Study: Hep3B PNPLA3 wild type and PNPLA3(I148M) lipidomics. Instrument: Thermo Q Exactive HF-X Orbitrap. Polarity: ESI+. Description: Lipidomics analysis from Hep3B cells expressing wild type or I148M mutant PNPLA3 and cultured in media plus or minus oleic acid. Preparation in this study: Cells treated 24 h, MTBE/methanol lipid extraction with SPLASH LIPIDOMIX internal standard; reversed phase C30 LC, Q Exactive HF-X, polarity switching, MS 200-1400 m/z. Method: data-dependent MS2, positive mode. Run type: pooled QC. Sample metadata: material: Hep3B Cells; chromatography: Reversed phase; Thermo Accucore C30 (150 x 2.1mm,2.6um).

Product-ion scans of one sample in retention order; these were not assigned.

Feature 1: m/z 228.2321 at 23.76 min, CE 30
55.071 3
59.906 3
62.094 5
81.002 4
82.876 4
105.034 9
149.059 45
225.011 4
228.232 100

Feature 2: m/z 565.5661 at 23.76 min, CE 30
93.037 20
140.984 21
152.008 18
281.295 24
282.279 100
284.814 22
302.797 67
310.310 79
405.705 20
512.497 19

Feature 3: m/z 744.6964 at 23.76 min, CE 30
84.066 36
149.942 34
204.058 32
204.953 33
302.781 73
302.801 66
384.325 100
424.061 41
661.137 36
693.468 37

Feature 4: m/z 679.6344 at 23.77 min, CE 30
82.104 39
100.112 45
102.916 42
153.058 42
302.782 100
371.191 41
397.379 62
406.363 43
572.653 44
669.578 45

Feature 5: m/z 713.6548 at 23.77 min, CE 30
95.881 23
152.067 22
172.903 20
212.896 22
213.139 100
213.151 44
302.796 25
414.371 65
435.092 23
589.781 23

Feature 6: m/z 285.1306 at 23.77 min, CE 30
98.954 40
150.096 44
176.873 42
202.930 38
213.125 63
213.147 63
236.039 50
243.083 55
244.930 40
285.130 100

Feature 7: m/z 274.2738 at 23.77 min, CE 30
93.978 3
101.029 3
105.903 3
156.162 3
213.896 3
256.178 4
274.273 100

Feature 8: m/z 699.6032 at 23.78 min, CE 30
62.065 16
105.070 33
131.085 18
211.125 100
302.785 29
355.299 19
358.310 26
384.326 69
400.320 43
417.347 34

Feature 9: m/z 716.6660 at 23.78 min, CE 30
89.060 70
121.984 47
126.164 50
207.260 48
214.993 100
286.770 45
310.269 50
384.324 58
386.342 63
424.481 47

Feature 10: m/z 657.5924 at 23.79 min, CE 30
105.070 10
171.100 10
198.067 11
302.788 43
355.299 10
358.310 100
384.325 41
544.768 13
599.554 14
600.711 11

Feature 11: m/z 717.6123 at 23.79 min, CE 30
105.070 48
190.844 36
219.000 37
236.048 37
302.784 100
302.803 69
353.198 38
384.325 59
499.495 38
700.798 46

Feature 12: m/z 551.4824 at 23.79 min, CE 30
63.932 63
71.086 83
82.996 58
200.177 62
208.857 66
264.853 67
302.785 100
354.893 80
551.483 82

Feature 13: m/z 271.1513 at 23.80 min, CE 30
61.999 6
80.101 5
167.104 7
175.148 7
211.094 12
213.952 21
217.949 6
229.104 16
255.224 6
271.151 100

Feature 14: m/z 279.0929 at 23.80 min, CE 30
51.078 3
57.071 5
123.887 3
149.023 32
198.237 4
215.227 13
219.057 5
234.910 3
279.093 100

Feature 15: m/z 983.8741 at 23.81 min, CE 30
105.070 4
117.070 5
131.085 4
145.101 3
302.786 5
355.299 10
367.298 5
384.325 100
401.352 30
665.594 2

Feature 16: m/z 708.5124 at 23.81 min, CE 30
59.983 24
302.793 100
372.061 25
393.895 25
475.470 27
478.739 25
495.264 84
551.326 61
658.974 25
702.004 32

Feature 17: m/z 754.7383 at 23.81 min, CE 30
71.088 36
74.097 63
123.948 36
251.903 35
302.790 100
381.383 61
388.726 40
576.737 43
695.356 39

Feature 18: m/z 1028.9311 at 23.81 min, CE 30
105.070 6
302.798 21
355.298 8
384.325 100
385.327 6
401.351 37
504.665 5
639.642 6
703.949 6
704.006 7

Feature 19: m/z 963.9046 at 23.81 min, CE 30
67.949 6
73.922 6
100.112 29
213.187 24
213.200 12
302.788 9
364.356 25
381.383 100
645.629 42

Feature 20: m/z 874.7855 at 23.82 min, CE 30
81.070 61
100.020 67
160.891 62
178.178 65
195.993 62
302.785 100
442.438 71
666.690 60
701.256 63
804.676 64

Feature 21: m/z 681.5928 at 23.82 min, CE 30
100.112 29
105.070 3
302.796 2
364.356 26
381.383 100
384.325 4
645.628 28

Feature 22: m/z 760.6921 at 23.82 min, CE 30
184.073 100
213.135 50
213.147 87
233.198 23
302.789 33
384.327 33
421.978 23
530.801 24
576.256 31
640.634 25

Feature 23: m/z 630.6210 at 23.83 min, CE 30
51.962 51
53.056 53
302.794 100
378.951 51
467.118 55
545.955 53
547.328 50
581.513 79
598.994 58

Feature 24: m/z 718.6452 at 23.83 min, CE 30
92.931 12
142.173 13
159.912 13
175.936 12
214.117 30
214.130 29
302.790 20
384.326 100
401.351 25
578.339 13

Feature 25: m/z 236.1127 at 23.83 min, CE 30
61.995 37
74.037 27
81.090 25
159.065 100

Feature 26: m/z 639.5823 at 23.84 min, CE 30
55.984 43
78.110 44
105.070 48
214.926 85
358.310 100
456.925 47

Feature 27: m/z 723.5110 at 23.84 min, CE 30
83.902 16
117.865 17
302.797 62
422.851 17
439.205 30
460.036 16
495.265 100
551.326 50
687.857 18
702.468 28

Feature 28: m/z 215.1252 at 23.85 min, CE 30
95.086 7
99.042 8
109.101 17
137.060 9
137.096 9
155.070 18
155.106 14
169.085 8
185.188 6
215.125 100

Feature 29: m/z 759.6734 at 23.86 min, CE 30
59.061 16
74.097 100
203.932 11
300.062 14
302.787 35
336.976 12
509.589 11
610.423 11
667.764 11
700.989 15

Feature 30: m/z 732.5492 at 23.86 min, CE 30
89.060 22
169.891 20
184.073 56
226.012 22
302.784 37
328.960 19
384.324 100
401.353 31
476.427 19
700.362 21
